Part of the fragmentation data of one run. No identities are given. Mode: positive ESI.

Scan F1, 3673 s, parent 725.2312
{"masses": [184.050, 184.959, 186.037, 361.283, 364.298, 365.374, 579.608, 600.590, 601.597, 627.621, 666.489, 681.591, 706.666, 707.681],
 "heights": [5, 3, 5, 5, 25, 11, 12, 17, 100, 12, 23, 7, 5, 9]}

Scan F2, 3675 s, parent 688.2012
{"masses": [149.045, 221.085, 223.081, 225.044, 342.019, 343.016, 344.017, 345.015, 357.069, 359.033, 360.030, 361.027, 362.027, 363.025],
 "heights": [48, 41, 42, 36, 34, 100, 37, 41, 68, 38, 40, 100, 44, 45]}

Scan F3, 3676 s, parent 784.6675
{"masses": [125.000, 146.982, 184.074, 185.078, 264.269, 441.240, 579.536, 601.518, 725.510],
 "heights": [1, 27, 100, 1, 5, 1, 13, 27, 24]}

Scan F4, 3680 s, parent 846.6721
{"masses": [184.005, 399.329, 464.492, 661.078, 661.743, 663.750, 684.859, 705.787, 723.672, 786.717, 787.692, 788.742, 803.710, 828.698],
 "heights": [17, 2, 6, 7, 100, 3, 2, 10, 6, 10, 54, 39, 9, 7]}

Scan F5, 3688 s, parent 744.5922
{"masses": [184.040, 478.456, 480.480, 504.518, 603.646, 604.288, 683.774, 684.651, 685.657, 726.796],
 "heights": [100, 1, 1, 6, 42, 1, 2, 16, 15, 2]}

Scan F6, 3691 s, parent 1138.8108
{"masses": [632.737, 633.834, 634.717, 650.730, 651.854, 652.816, 795.962, 796.906, 814.924, 958.001, 958.926, 975.984, 976.943, 1120.936],
 "heights": [15, 30, 31, 3, 4, 6, 3, 7, 4, 3, 19, 3, 9, 100]}

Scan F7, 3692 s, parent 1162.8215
{"masses": [397.403, 477.364, 558.512, 658.826, 821.120, 857.271, 997.824, 998.974, 999.938, 1000.951, 1065.208, 1104.105, 1144.042, 1144.946],
 "heights": [12, 6, 6, 11, 7, 6, 7, 45, 44, 100, 7, 9, 6, 18]}

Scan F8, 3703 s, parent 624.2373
{"masses": [147.066, 149.045, 167.056, 207.033, 209.012, 221.085, 225.044, 239.096, 281.052, 295.104, 299.063, 313.115, 355.071, 369.123],
 "heights": [6, 41, 7, 12, 4, 100, 67, 40, 29, 38, 28, 5, 9, 13]}

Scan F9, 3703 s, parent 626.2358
{"masses": [149.045, 221.085, 222.085, 223.082, 225.044, 226.044, 227.040, 239.096, 241.092, 281.052, 283.049, 295.104, 297.101, 299.062],
 "heights": [51, 100, 29, 39, 74, 20, 31, 43, 18, 20, 18, 27, 21, 21]}

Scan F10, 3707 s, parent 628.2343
{"masses": [221.061, 222.080, 223.076, 295.058, 296.109, 297.118, 298.173, 299.110, 341.358, 342.392, 371.168, 372.171, 373.152, 611.133],
 "heights": [19, 15, 27, 12, 13, 36, 12, 11, 72, 16, 34, 15, 24, 100]}

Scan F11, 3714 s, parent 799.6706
{"masses": [184.010, 184.985, 185.984, 504.527, 657.726, 658.693, 739.636, 740.643, 781.785],
 "heights": [100, 3, 2, 1, 3, 21, 3, 1, 15]}

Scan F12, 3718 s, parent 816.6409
{"masses": [184.002, 185.000, 186.003, 631.687, 633.758, 756.845, 757.625, 773.701, 797.963, 798.870],
 "heights": [100, 28, 9, 13, 1, 1, 26, 5, 1, 6]}

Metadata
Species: Homo sapiens
Acquired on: LTQ Orbitrap Velos
Preparation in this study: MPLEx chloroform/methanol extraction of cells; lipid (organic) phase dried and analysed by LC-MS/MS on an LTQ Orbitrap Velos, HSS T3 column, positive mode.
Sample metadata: time: 48 h; method: lipidomics LC-MS/MS, positive mode, HSS T3, LTQ Orbitrap Velos; material: primary lung fibroblasts; treatment: icMERS-CoV infection
Title: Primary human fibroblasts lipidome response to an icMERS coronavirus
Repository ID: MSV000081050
